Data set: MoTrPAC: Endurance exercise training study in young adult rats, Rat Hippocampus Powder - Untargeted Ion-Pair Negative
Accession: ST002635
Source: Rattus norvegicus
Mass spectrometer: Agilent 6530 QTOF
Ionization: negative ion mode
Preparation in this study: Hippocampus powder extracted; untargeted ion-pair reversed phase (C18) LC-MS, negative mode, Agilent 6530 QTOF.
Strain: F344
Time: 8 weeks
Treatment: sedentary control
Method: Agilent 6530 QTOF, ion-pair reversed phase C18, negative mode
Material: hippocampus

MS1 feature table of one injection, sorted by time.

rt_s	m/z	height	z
9	514.955	1.5e3	-
12	532.925	1.4e3	-
13	478.981	1.3e3	-
13	940.003	9.6e2	-
17	656.956	1.0e3	-
18	1033.987	2.1e3	-
20	310.203	2.0e3	-
20	234.976	2.0e3	-
21	59.015	3.5e3	-
22	119.036	1.3e3	-
22	734.903	1.1e3	-
25	532.919	1.2e3	-
25	672.950	9.3e2	-
28	638.965	1.2e3	-
28	690.915	1.1e3	-
29	658.945	1.1e3	-
30	558.962	1.1e3	-
31	618.922	1.1e3	-
33	576.939	1.1e3	-
33	536.913	9.8e2	-
35	612.906	1.2e3	-
35	716.913	9.2e2	-
36	940.000	1.3e3	-
36	476.962	9.4e2	-
37	640.953	1.0e3	-
39	594.929	1.0e3	-
40	1040.039	2.6e3	-
41	558.963	9.9e2	-
42	522.972	1.1e3	-
42	734.895	1.0e3	-
42	390.964	9.5e2	-
43	510.936	1.3e3	-
43	652.919	1.0e3	-
44	600.961	1.0e3	-
44	1041.043	9.6e2	-
45	492.942	9.8e2	-
46	656.946	1.0e3	-
47	482.980	1.0e3	-
50	622.973	1.5e3	-
50	658.941	1.3e3	-
51	610.907	1.0e3	-
51	492.955	9.2e2	-
53	656.958	1.0e3	-
54	558.956	1.0e3	-
58	692.915	1.0e3	-
61	1152.914	2.6e3	-
61	738.953	2.6e3	-
61	1149.905	2.2e3	1
61	1192.895	2.1e3	-
61	1037.933	2.0e3	-
61	684.988	2.0e3	-
61	1159.914	1.8e3	-
61	640.973	1.4e3	-
62	1026.980	4.4e3	-
62	782.963	3.9e3	-
62	748.022	3.5e3	-
62	929.005	3.4e3	-
62	1134.917	3.2e3	-
62	836.936	2.7e3	-
62	864.975	2.5e3	-
62	1000.951	2.3e3	-
62	754.925	2.2e3	-
62	1184.947	1.9e3	-
63	968.912	3.5e3	-
63	1065.924	2.8e3	-
63	886.904	1.5e3	-
64	618.956	3.4e3	-
65	1194.910	2.0e3	-
66	1064.942	4.3e3	-
66	667.023	4.1e3	-
66	954.950	3.6e3	-
66	1195.919	3.1e3	-
66	1181.901	2.5e3	-
66	1188.420	2.5e3	1
66	1198.952	2.4e3	-
66	788.936	2.1e3	-
66	1012.902	1.8e3	-
67	1129.911	4.4e3	-
67	1178.903	4.4e3	-
67	1080.920	4.3e3	-
67	1048.901	4.1e3	-
67	354.966	4.1e3	-
67	666.027	4.1e3	-
67	942.863	4.0e3	-
67	1097.951	3.9e3	-
67	1146.939	3.8e3	-
67	159.000	3.7e3	-
67	1031.925	3.7e3	2
67	1039.917	3.7e3	-
67	1171.416	3.5e3	1
67	1090.409	3.4e3	-
67	1038.846	3.4e3	-
67	984.934	3.4e3	-
67	1197.437	3.3e3	2
67	1163.427	3.3e3	2
67	1073.429	3.3e3	1
67	983.935	3.2e3	-
67	1041.419	3.1e3	-
67	1156.436	3.1e3	-
67	1048.959	3.1e3	1
67	1033.431	3.0e3	2
67	1047.900	3.0e3	-
67	1096.899	2.9e3	-
67	536.957	2.8e3	-
67	749.032	2.7e3	-
67	1081.423	2.7e3	-
67	950.913	2.6e3	-
67	1106.444	2.6e3	1
67	1040.845	2.4e3	-
67	1024.437	2.4e3	1
67	1155.433	2.4e3	-
67	1147.429	2.4e3	1
67	881.041	2.4e3	-
67	520.981	2.3e3	-
67	748.897	2.3e3	-
67	701.052	2.2e3	-
67	783.060	2.1e3	-
67	815.007	2.1e3	-
67	846.881	2.1e3	-
67	999.968	2.0e3	-
67	1165.928	1.9e3	-
68	1015.949	3.3e3	1
68	650.914	3.1e3	-
68	1043.977	2.8e3	-
68	1179.406	2.8e3	-
68	602.989	2.6e3	-
68	1065.442	2.5e3	2
68	1124.427	2.5e3	-
68	1040.416	2.2e3	-
68	1058.453	1.8e3	-
69	1009.021	4.1e3	-
69	813.051	2.5e3	-
70	731.051	3.7e3	-
70	911.035	3.7e3	-
70	487.030	2.3e3	-
73	316.118	2.1e3	-
74	286.978	4.0e3	-
74	667.230	3.0e3	-
74	794.109	2.8e3	-
74	242.080	2.2e3	-
74	127.052	1.5e3	-
75	765.225	2.2e3	-
75	459.142	2.0e3	-
75	278.982	1.9e3	-
76	508.124	2.7e3	-
76	466.125	2.5e3	-
76	271.004	2.4e3	-
76	752.079	2.3e3	-
76	993.307	1.1e3	-
77	394.106	1.3e3	-
78	601.202	3.2e3	-
78	470.133	2.5e3	-
78	364.093	2.2e3	-
78	664.305	1.7e3	-
78	988.360	1.6e3	-
78	1119.428	1.2e3	-
78	831.255	9.2e2	-
79	1073.396	3.2e3	-
79	863.342	1.9e3	-
79	1075.396	1.3e3	-
79	869.395	1.3e3	-
79	1057.420	1.2e3	-
79	1167.011	1.1e3	-
79	533.143	1.0e3	-
80	407.201	2.8e3	-
80	669.340	2.0e3	-
80	1193.619	1.8e3	-
80	670.266	1.7e3	-
80	538.270	1.5e3	-
80	1173.073	1.4e3	-
80	669.205	1.2e3	-
80	738.327	1.1e3	-
80	487.178	9.9e2	-
81	1045.011	3.9e3	1
81	1079.451	2.4e3	1
81	464.248	2.2e3	-
81	686.239	1.4e3	-
81	676.322	1.3e3	-
81	692.295	1.1e3	-
81	634.232	1.1e3	-
82	589.262	3.5e3	1
82	283.115	1.7e3	-
82	664.214	1.7e3	-
82	277.059	1.6e3	-
83	432.088	1.7e3	-
84	716.288	4.3e3	-
84	265.027	4.2e3	-
84	313.129	4.1e3	-
84	847.356	3.8e3	-
85	543.170	3.8e3	-
85	448.094	3.4e3	-
85	553.120	3.3e3	-
85	909.301	3.0e3	-
85	684.191	2.7e3	-
85	961.296	1.3e3	-
85	369.103	1.3e3	-
85	1030.417	9.3e2	-
85	1041.373	9.3e2	-
86	422.050	4.2e3	-
86	867.256	3.8e3	-
